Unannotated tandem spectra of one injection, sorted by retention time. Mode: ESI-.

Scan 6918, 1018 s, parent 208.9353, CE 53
strong (>30%): 52.9276 68.0734 90.0564 91.1280

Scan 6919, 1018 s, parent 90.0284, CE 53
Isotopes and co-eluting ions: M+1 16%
strong (>30%): 61.5348 67.6064 78.8010 81.7000 90.0285

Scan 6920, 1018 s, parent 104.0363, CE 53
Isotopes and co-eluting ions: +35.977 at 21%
strong (>30%): 52.6107 53.3716 53.5956 61.5220 64.0915 66.2813 74.0249 101.6216

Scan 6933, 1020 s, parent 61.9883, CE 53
strong (>30%): 61.9883

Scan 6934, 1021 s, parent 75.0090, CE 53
strong (>30%): 75.0090
medium (5-30%): 52.1740

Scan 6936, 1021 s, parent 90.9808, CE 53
strong (>30%): 75.7327 78.6045 88.8620

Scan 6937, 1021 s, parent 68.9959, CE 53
strong (>30%): 54.4305 57.2868

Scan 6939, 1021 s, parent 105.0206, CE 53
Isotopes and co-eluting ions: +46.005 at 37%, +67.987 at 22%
strong (>30%): 59.0138
medium (5-30%): 57.9225 79.9932 91.9922

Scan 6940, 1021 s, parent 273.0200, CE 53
strong (>30%): 68.9958 74.7418 91.9911 112.9871
medium (5-30%): 73.5683 146.6070

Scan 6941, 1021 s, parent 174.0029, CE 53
strong (>30%): 61.9882
medium (5-30%): 57.9145 67.0915 68.8840 75.9728 98.9617

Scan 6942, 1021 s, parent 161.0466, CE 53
strong (>30%): 91.9891 91.9942 107.8553 125.9621

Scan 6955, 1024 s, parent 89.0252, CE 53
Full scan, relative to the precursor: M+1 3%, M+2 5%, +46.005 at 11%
strong (>30%): 89.0251
weak (<5%): 55.9201 61.9027 71.0141 87.0094

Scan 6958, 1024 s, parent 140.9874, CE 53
strong (>30%): 54.8399 59.6799 60.1745 86.8775 98.1892 128.5369

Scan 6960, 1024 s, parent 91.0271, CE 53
strong (>30%): 55.1393

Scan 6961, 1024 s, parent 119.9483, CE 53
strong (>30%): 61.9884
medium (5-30%): 53.3460 54.8808 55.6213 59.9520 61.0972 80.4412 91.9906 101.7049

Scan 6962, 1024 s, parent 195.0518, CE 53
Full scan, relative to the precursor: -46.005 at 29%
strong (>30%): 52.8958 54.6772 66.0950 91.9902 139.6536 178.7321

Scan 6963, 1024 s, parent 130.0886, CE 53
strong (>30%): 61.9884
medium (5-30%): 77.3551 89.6345 100.1819 106.9806 110.2434 126.7300

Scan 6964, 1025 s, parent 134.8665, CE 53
strong (>30%): 65.0146 89.0251 92.0264 134.8671
medium (5-30%): 66.0100 66.0163

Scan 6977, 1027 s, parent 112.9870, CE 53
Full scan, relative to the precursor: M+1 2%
strong (>30%): 68.9959
weak (<5%): 50.1603 91.9903 112.9871

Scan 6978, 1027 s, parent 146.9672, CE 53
strong (>30%): 61.9885

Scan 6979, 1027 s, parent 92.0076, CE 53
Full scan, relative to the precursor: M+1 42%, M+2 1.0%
strong (>30%): 51.1950 53.9807 67.6944

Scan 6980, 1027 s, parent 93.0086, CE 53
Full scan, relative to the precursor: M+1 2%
strong (>30%): 52.0253 65.0148 85.3262 86.1480 86.7195

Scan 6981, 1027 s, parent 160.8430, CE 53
strong (>30%): 160.8435
medium (5-30%): 54.0559 65.9561 91.9917 117.8996

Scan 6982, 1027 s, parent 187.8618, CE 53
strong (>30%): 61.9885 141.8698 159.8802
medium (5-30%): 187.8622

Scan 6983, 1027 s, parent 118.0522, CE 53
strong (>30%): 74.0251
medium (5-30%): 55.2905 56.6840 68.7659 73.8107 80.7948 91.9889 97.8356

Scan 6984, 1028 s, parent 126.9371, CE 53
strong (>30%): 82.9465
medium (5-30%): 59.4603 70.0996 91.9902 101.5218 108.4656 118.8014

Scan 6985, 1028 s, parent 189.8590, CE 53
strong (>30%): 61.9884 143.8670 161.8776
medium (5-30%): 49.9993

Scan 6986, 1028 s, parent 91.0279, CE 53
strong (>30%): 61.3882 62.3408 62.3735 64.3358 72.0425 77.2441 83.3787

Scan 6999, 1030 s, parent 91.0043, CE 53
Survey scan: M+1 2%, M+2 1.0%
strong (>30%): 63.3339 64.7062

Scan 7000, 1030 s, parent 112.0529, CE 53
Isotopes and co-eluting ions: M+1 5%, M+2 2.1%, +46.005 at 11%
strong (>30%): 112.0532
weak (<5%): 91.9933 102.0316 108.0575

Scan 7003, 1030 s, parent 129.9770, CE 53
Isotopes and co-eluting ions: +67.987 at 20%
strong (>30%): 61.9884
medium (5-30%): 56.9686 88.0409 120.0938
weak (<5%): 53.9819 58.0431 82.1098

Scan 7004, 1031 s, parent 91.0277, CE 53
strong (>30%): 52.4501 53.0163 62.6865 80.5145 83.3563 85.8913

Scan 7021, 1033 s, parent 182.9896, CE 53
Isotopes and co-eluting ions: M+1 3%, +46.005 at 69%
strong (>30%): 68.9960
medium (5-30%): 112.9872

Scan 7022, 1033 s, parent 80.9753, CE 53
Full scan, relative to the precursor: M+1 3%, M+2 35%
strong (>30%): 66.1456 69.7693 79.2330

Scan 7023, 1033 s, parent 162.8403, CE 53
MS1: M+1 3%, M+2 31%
strong (>30%): 61.9884 162.8408
medium (5-30%): 56.9296 91.9916

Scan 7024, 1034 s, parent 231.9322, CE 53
strong (>30%): 61.9883 66.9764 91.9903 99.9268

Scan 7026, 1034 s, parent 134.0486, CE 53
strong (>30%): 92.0265 107.0378 134.0486
medium (5-30%): 65.0146

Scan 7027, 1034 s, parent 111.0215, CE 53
strong (>30%): 51.0759 56.7467 78.9595 79.1351 81.7786 111.0214

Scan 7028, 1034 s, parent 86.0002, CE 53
strong (>30%): 86.0006
medium (5-30%): 57.9519 79.4511

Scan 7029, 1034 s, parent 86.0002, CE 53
strong (>30%): 53.8241 60.2340 60.2796 60.8434 71.0052 79.8915

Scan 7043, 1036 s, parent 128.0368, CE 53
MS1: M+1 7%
strong (>30%): 128.0369
medium (5-30%): 80.1911 84.9261 95.4641

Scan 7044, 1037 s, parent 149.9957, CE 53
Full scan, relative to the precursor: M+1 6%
strong (>30%): 85.0889 91.9921 96.1346 149.9965

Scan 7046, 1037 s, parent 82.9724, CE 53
strong (>30%): 68.2121

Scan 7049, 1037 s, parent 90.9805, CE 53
strong (>30%): 60.2976 60.9106 68.4505 72.3563 79.3746

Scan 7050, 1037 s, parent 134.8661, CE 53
strong (>30%): 65.0146 92.0264 134.8670
medium (5-30%): 50.0753 66.0098 89.0252

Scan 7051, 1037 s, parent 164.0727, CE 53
strong (>30%): 55.1067 81.8187 85.4061 86.0429 91.9921

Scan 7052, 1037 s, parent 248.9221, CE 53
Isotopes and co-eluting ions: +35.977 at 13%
strong (>30%): 58.0577 61.9884 91.9884 91.9932 92.9594 99.9268 146.0893 192.2321

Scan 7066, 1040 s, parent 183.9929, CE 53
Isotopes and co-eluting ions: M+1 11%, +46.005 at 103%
strong (>30%): 68.9960 69.9994
medium (5-30%): 66.9622 91.9922 113.9906

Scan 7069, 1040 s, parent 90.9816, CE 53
strong (>30%): 50.0309 56.1262 57.7255 70.6099 72.0816 80.8618 81.8531 87.0829

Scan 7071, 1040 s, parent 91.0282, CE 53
strong (>30%): 50.8477 53.1804 57.0199 63.9917 64.0495 74.2092

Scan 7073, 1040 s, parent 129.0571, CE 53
strong (>30%): 84.9438 91.9921
medium (5-30%): 53.8916 58.8871

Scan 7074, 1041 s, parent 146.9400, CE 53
strong (>30%): 61.9884

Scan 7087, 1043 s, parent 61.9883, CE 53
strong (>30%): 61.9885

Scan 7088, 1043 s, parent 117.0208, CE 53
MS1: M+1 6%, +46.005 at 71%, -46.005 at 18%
strong (>30%): 73.0297
medium (5-30%): 53.9811 55.4394 101.3071 117.0212

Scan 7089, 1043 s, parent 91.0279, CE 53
strong (>30%): 50.4137 52.4046 53.3899 54.5242 61.4452 75.5941

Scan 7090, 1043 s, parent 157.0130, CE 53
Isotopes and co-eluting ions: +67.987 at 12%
strong (>30%): 62.7768 77.4763 77.7926 78.6753 79.0788 89.0253 91.9902 103.6417 106.7857 131.7206
medium (5-30%): 50.2893

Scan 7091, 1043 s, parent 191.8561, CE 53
strong (>30%): 61.9884 145.8640
medium (5-30%): 57.0232 110.8774 163.8745

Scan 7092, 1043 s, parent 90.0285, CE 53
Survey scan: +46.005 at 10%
strong (>30%): 59.7915 61.3588 70.1214 90.0286

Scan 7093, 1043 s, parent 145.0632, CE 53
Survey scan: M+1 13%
strong (>30%): 65.7189 65.7370 91.9503 91.9925 137.5412

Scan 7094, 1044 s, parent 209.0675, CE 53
strong (>30%): 50.9393 54.9799 55.1672 87.5521 114.3065 145.4565 181.3519

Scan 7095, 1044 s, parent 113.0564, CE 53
strong (>30%): 68.9959
weak (<5%): 91.9894 113.0568

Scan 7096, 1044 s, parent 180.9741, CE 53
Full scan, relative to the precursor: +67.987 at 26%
strong (>30%): 70.2633 73.6766 91.9896 115.4487 117.6438

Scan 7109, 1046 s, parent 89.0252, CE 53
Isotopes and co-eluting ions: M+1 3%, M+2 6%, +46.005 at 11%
strong (>30%): 89.0252
weak (<5%): 56.2201 62.6807 63.1599 71.0139 86.7178

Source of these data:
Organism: Mus musculus
MS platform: Thermo Q Exactive Orbitrap
Time: 4 h after injection
Material: duodenum intestinal content
Treatment: vehicle (saline)
Run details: treatment group: Vehicle; chromatography: HILIC; Merck SeQuant ZIC-HILIC (150 x 2.1 mm, 5 µm)
Title: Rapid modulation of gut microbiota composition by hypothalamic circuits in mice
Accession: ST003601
